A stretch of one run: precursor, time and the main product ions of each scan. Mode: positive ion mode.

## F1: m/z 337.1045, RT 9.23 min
mz = 136.963 178.016 234.157 237.874 259.964 266.845 287.874 288.901 289.090 292.899 294.917 303.850 313.084 313.917 326.929 332.919 337.104
I = 10 14 10 15 12 8 10 13 7 7 20 13 13 9 10 5 100

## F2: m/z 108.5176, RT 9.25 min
mz = 87.003 95.011 96.010 97.010 98.006 103.119 104.020
I = 89 66 84 100 84 50 68

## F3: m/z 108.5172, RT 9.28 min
mz = 79.017 86.908 86.946 87.005 88.006 97.032 98.012 98.028
I = 38 20 22 100 19 15 23 19

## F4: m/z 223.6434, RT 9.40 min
mz = 131.948 160.987 163.054 165.100 170.127 176.988 178.832 178.984 179.127 179.200 181.132 182.965 186.813 188.128 190.130 199.138 200.963 201.074 201.988 203.134 212.142 220.911
I = 19 29 22 21 29 25 29 29 63 29 32 27 24 85 100 50 19 21 20 25 26 27

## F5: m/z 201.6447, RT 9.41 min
mz = 87.034 101.950 114.936 114.978 118.055 135.966 139.982 141.071 151.107 156.979 159.947 171.956 177.980 179.128 180.978 184.064 188.131 189.956 196.005 198.010 198.078 200.082
I = 95 57 55 98 52 45 70 43 66 43 57 66 43 84 48 59 55 100 41 39 52 50

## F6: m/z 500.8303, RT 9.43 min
mz = 117.026 250.156 261.157 297.146 297.705 308.194 314.199 317.206 328.157 339.710 345.237 350.228 373.752 374.253 402.285 416.276 425.491 430.301 430.795 486.822 491.820 500.828
I = 2 3 2 3 5 2 2 5 2 3 3 3 2 3 3 2 3 2 3 3 4 100

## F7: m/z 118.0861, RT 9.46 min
mz = 76.929 118.086
I = 3 100

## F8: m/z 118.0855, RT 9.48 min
mz = 85.946 118.085
I = 11 100

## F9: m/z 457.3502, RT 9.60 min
mz = 196.986 303.843 317.259 323.394 325.202 329.376 345.182 357.151 368.916 373.361 375.847 385.991 390.874 396.806 401.830 415.944 422.502 422.870 437.129 438.152 448.523 457.350
I = 5 6 8 8 5 7 7 6 6 11 5 5 7 5 5 7 6 6 7 8 8 100

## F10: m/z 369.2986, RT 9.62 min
mz = 176.985 183.120 193.943 253.043 263.795 298.911 300.023 307.846 311.879 317.906 320.798 331.898 334.102 335.884 336.906 338.869 342.846 357.207 357.796 364.994 367.145 369.297
I = 6 7 7 7 11 9 7 6 11 6 7 7 9 7 7 16 4 7 10 7 6 100

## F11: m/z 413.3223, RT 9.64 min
mz = 202.973 215.177 231.932 243.904 300.911 303.867 308.047 318.836 330.048 339.819 350.878 366.005 368.871 387.344 390.856 391.102 391.872 391.940 393.279 394.653 395.227 413.323
I = 9 7 6 7 8 7 9 7 6 6 6 6 11 6 12 8 7 7 7 7 7 100

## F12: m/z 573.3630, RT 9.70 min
mz = 111.047 167.045 187.096 188.102 205.217 220.950 241.217 242.222 291.860 321.933 329.889 356.814 363.274 373.177 408.379 427.310 429.325 448.805 467.785 477.492 479.895 539.501
I = 9 7 38 9 10 10 100 19 9 7 7 9 8 24 8 23 8 9 8 13 7 7

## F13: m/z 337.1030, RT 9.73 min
mz = 187.096 190.055 230.918 253.151 256.964 269.876 283.888 288.892 290.865 296.333 297.930 302.008 307.891 309.910 311.884 313.937 317.847 317.929 321.254 322.952 334.971 337.106
I = 14 13 9 19 9 9 10 14 10 11 13 18 15 8 11 15 19 7 11 11 11 100

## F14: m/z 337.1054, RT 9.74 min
mz = 135.112 193.005 209.114 211.949 212.872 241.847 269.107 282.075 297.094 297.370 308.906 315.142 326.915 337.104
I = 5 15 11 8 15 9 8 9 15 10 9 9 8 100

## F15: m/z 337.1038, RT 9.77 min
mz = 219.974 242.924 250.088 270.926 289.875 290.890 294.896 294.924 297.962 307.884 310.851 311.293 314.389 315.043 315.106 326.912 328.944 337.104
I = 14 7 4 10 5 4 10 9 10 5 8 5 8 10 9 10 8 100

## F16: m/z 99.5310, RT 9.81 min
mz = 88.005 88.023 89.003 97.009 97.028 98.007
I = 32 18 16 100 16 12

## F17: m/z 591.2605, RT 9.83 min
mz = 136.919 233.814 300.161 431.222 443.221 444.231 445.229 446.239 459.225 472.225 473.240 474.215 475.080 485.237 487.253 489.236 504.340 531.238 532.240 533.260 546.721 591.260
I = 3 4 4 4 4 4 4 7 6 10 5 5 3 3 10 3 3 12 4 4 4 100

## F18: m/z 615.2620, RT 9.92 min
mz = 282.079 389.859 419.160 425.844 458.821 461.850 462.228 481.951 484.410 510.198 526.911 537.225 537.792 539.244 540.247 583.212 593.273 610.955 612.402 612.919 613.358 615.254
I = 8 10 9 8 12 8 8 11 10 24 11 11 9 100 52 8 10 9 9 8 9 75

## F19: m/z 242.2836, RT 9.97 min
mz = 91.053 105.041 131.048 140.066 150.988 155.065 155.947 171.965 176.151 177.052 189.051 190.913 200.080 209.928 211.936 212.919 216.954 220.864 242.281
I = 47 63 76 22 100 53 31 86 51 65 63 53 49 35 67 35 53 39 65

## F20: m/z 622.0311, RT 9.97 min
mz = 156.984 243.940 247.938 293.177 331.272 401.915 428.240 450.751 455.758 455.984 456.291 460.713 533.719 535.246 552.713 573.737 574.763 579.294 584.297 597.381 612.663 622.027
I = 6 6 6 6 6 9 6 7 6 13 9 7 6 7 7 6 6 7 9 7 6 100

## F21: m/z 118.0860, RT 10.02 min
mz = 116.972 117.068 117.884 117.961 117.980 118.086 118.159
I = 9 3 5 15 8 100 3

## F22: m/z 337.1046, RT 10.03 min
mz = 109.099 141.028 166.999 183.173 221.026 241.215 242.214 243.058 245.142 261.063 275.147 279.073 282.932 289.861 300.347 310.911 313.892 334.388 335.181 335.224 335.385 337.107
I = 27 13 13 13 14 78 18 13 14 40 36 16 11 14 24 13 12 12 100 20 21 92

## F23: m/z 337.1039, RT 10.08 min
mz = 81.068 95.085 111.110 114.134 135.015 141.017 242.225 266.871 294.231 303.237 303.722 306.164 306.716 312.247 313.211 321.880 331.212 332.213 335.142 335.179 335.220 337.106
I = 11 11 12 11 13 14 17 11 11 19 11 15 12 17 18 12 100 39 17 42 37 87

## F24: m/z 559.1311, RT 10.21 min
mz = 211.004 223.075 263.163 282.807 285.011 301.058 369.836 376.345 391.167 394.265 449.742 454.444 464.803 485.186 486.304 486.680 492.783 510.000 514.806 533.728 550.143 559.131
I = 2 4 2 4 3 4 3 4 3 5 2 2 2 2 3 2 2 2 2 2 2 100

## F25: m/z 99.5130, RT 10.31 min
mz = 88.005 88.024 92.948 97.009 98.005
I = 45 38 23 100 39

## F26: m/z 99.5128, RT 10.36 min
mz = 87.998 94.526 97.010 97.531 99.513
I = 14 13 84 13 100

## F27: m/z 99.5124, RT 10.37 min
mz = 83.928 88.006 88.021 97.011
I = 8 25 11 100

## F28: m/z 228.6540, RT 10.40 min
mz = 90.974 111.114 114.031 119.976 127.961 131.005 137.994 147.044 149.011 164.944 167.022 175.038 176.042 181.948 187.035 187.099 201.044 211.070 212.117 214.061 217.154 226.150
I = 22 20 26 22 29 28 35 24 37 21 36 51 24 44 24 21 24 21 31 46 39 100

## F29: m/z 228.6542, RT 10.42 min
mz = 85.100 110.106 129.968 145.953 147.044 149.010 157.089 163.962 175.039 181.949 186.973 188.979 204.969 217.144 227.130
I = 100 45 40 44 63 27 29 31 71 64 73 31 29 85 21

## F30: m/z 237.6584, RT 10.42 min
mz = 85.102 95.088 100.991 130.980 131.001 148.089 149.011 150.021 153.002 167.023 172.032 174.881 177.097 189.999 190.036 208.114 208.142 216.895 217.144 217.242 226.149 231.931
I = 14 7 8 6 17 6 38 10 8 46 5 9 8 8 8 6 15 8 80 6 100 8

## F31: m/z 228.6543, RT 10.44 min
mz = 111.115 118.965 119.046 119.971 131.003 145.935 152.067 153.067 155.077 163.964 175.035 181.977 186.058 187.039 187.994 201.047 204.942 204.968 205.992 208.138 217.146 226.144
I = 22 33 33 47 33 28 26 18 29 34 34 20 34 47 20 26 26 33 25 33 100 30

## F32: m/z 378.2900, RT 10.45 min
mz = 95.083 97.100 111.117 131.002 140.066 195.120 218.974 245.158 267.273 285.276 308.888 310.915 323.218 333.863 340.960 341.247 341.305 342.304 343.776 350.901 359.234 378.288
I = 33 19 15 29 16 16 15 16 21 25 15 18 24 18 15 28 22 15 16 16 25 100

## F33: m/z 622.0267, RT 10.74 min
mz = 80.949 153.019 228.969 252.013 269.913 363.845 393.935 435.995 459.786 460.236 478.027 481.300 482.331 494.681 551.972 558.019 568.697 568.885 586.686 590.818 603.950 622.024
I = 8 9 7 8 7 8 11 8 8 13 13 7 11 8 8 8 7 8 11 7 9 100

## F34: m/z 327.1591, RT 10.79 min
mz = 158.962 170.074 174.898 189.055 205.049 210.885 233.896 234.067 239.066 243.885 251.900 253.089 261.907 263.897 265.882 279.901 285.118 286.926 298.927 302.923 303.161 327.164
I = 11 13 11 12 12 11 26 11 12 12 12 25 16 22 11 22 19 11 15 13 11 100

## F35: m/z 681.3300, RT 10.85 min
mz = 207.093 447.211 454.187 475.217 488.187 488.216 501.239 503.176 529.230 548.267 561.258 570.401 575.178 575.263 576.257 577.268 599.769 603.263 621.209 635.285 636.288 637.290
I = 13 8 13 10 13 11 14 7 9 7 8 9 16 94 33 12 8 12 10 100 58 15

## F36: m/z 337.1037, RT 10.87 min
mz = 97.104 137.130 193.908 200.924 214.874 233.108 242.971 246.757 252.834 252.897 292.985 299.083 309.910 310.834 313.881 315.854 320.882 324.916 329.929 330.000 335.254 337.103
I = 10 12 8 11 6 12 7 5 8 6 7 5 6 7 7 8 7 6 10 8 10 100

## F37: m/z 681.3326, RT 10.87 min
mz = 226.100 244.874 270.128 353.277 359.280 395.121 401.015 448.811 459.219 487.210 501.231 529.229 533.194 534.233 575.262 576.262 576.308 577.283 612.802 635.287 637.302 681.330
I = 11 13 11 9 11 11 9 11 14 19 15 15 9 14 43 33 14 11 10 100 19 15

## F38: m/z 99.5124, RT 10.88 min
mz = 79.002 88.003 88.022 97.011
I = 51 100 72 37

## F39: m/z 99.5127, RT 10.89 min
mz = 87.997 92.948 96.994 97.012 98.002
I = 47 31 36 100 38

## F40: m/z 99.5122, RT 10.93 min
mz = 88.005 88.023 97.009
I = 61 34 100

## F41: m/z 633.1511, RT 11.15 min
mz = 130.039 208.988 223.061 282.050 283.033 287.011 299.074 303.827 333.106 356.078 357.072 358.390 361.041 371.089 373.090 374.102 375.108 532.770 569.049 575.773 578.684 633.148
I = 4 4 8 3 3 4 4 3 3 4 4 4 4 5 7 6 5 3 3 4 3 100

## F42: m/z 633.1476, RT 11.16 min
mz = 87.046 167.050 174.071 176.138 225.037 226.049 287.008 298.083 299.092 336.133 357.065 358.073 371.103 373.107 445.137 490.979 501.343 590.033 613.449 626.570 631.623 633.149
I = 6 4 4 3 3 3 5 3 3 4 4 4 4 6 3 5 3 3 4 4 4 100

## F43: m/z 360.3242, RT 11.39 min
mz = 226.952 294.801 312.830 331.807 335.994 336.059 342.849
I = 43 100 43 52 36 48 62

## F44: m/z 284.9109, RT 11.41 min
mz = 97.098 111.117 130.999 133.972 169.038 170.867 203.029 210.881 220.989 228.101 230.854 233.899 234.828 238.872 239.886 240.877 256.897 259.935 261.896 261.941 279.908 283.246
I = 27 27 24 24 49 29 25 57 27 30 24 100 34 28 45 63 41 34 100 41 93 30

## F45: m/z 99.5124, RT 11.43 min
mz = 79.001 87.990 88.002 92.946 97.011
I = 62 53 84 49 100

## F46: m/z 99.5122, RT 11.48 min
mz = 88.003 89.003 97.011
I = 32 15 100

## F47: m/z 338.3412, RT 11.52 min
mz = 83.087 97.102 99.109 107.076 111.118 123.112 149.132 168.043 191.164 195.181 198.190 256.815 303.307 309.902 313.870 320.069 321.314 338.337
I = 8 9 14 6 12 11 16 12 17 13 20 12 17 8 17 7 14 100

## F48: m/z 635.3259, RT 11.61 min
mz = 137.097 162.908 419.197 433.188 446.219 447.212 448.230 459.211 460.223 461.228 462.253 519.237 525.752 533.259 534.249 535.273 561.290 562.288 563.300 584.913 607.276 635.324
I = 4 4 4 4 6 6 8 4 4 9 5 4 3 7 4 4 14 4 10 4 3 100

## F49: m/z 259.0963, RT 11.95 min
mz = 115.969 128.051 147.036 164.107 176.120 191.892 201.062 205.048 205.886 209.909 213.045 215.031 217.883 218.171 229.050 229.176 230.874 231.108 233.902 243.063 244.072 259.093
I = 9 8 11 6 11 10 7 16 9 7 11 9 8 9 26 12 10 6 11 18 24 100

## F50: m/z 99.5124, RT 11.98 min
mz = 87.986 88.004 89.004 97.009 97.031
I = 19 65 22 100 16

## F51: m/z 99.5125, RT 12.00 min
mz = 74.939 88.005 97.009
I = 5 33 100

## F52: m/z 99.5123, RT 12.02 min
mz = 83.085 88.004 96.987 97.008
I = 29 50 23 100

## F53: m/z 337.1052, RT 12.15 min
mz = 80.948 110.070 121.093 125.020 135.117 165.166 170.926 198.184 203.102 241.824 288.863 294.148 299.363 300.879
I = 96 69 88 62 50 100 73 100 58 58 77 96 92 88

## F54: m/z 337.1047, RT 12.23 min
mz = 83.087 107.967 119.086 132.991 190.897 191.905 234.900 235.819 244.209 252.890 257.137 279.305 295.021 295.901 295.971 299.250 308.914 312.079 331.883 335.115 337.108
I = 8 14 10 12 15 6 7 8 6 13 11 11 14 10 6 7 9 6 11 6 100

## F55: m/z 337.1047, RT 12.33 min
mz = 121.061 128.106 198.879 233.898 272.884 279.267 304.308 306.762 309.859 312.119 312.875 337.105
I = 4 10 12 12 10 8 7 6 6 6 12 100

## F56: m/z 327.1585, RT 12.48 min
mz = 133.066 158.960 215.900 228.892 233.891 238.878 243.886 244.886 245.877 251.907 253.908 259.095 259.291 261.892 262.895 263.890 279.908 281.132 284.915 297.117 325.209 325.334
I = 11 24 15 18 15 19 27 16 19 15 12 17 15 100 25 43 46 16 24 17 13 18

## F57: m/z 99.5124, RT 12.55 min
mz = 79.002 88.004 97.008 98.010
I = 34 100 86 36

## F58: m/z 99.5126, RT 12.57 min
mz = 88.005 88.998 97.009 98.008
I = 46 18 100 18

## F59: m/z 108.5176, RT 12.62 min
mz = 88.003 93.056
I = 100 44

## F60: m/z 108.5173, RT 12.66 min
mz = 87.008 88.007 106.022
I = 100 88 47

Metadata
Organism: Citrus sinensis
Mass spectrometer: maXis 4G
Preparation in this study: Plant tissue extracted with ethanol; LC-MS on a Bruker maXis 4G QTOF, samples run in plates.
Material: Budwood
Genotype: rootstock: Sour Orange
Hlb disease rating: 4
Strain: Parson Brown
Health: Sick
Project: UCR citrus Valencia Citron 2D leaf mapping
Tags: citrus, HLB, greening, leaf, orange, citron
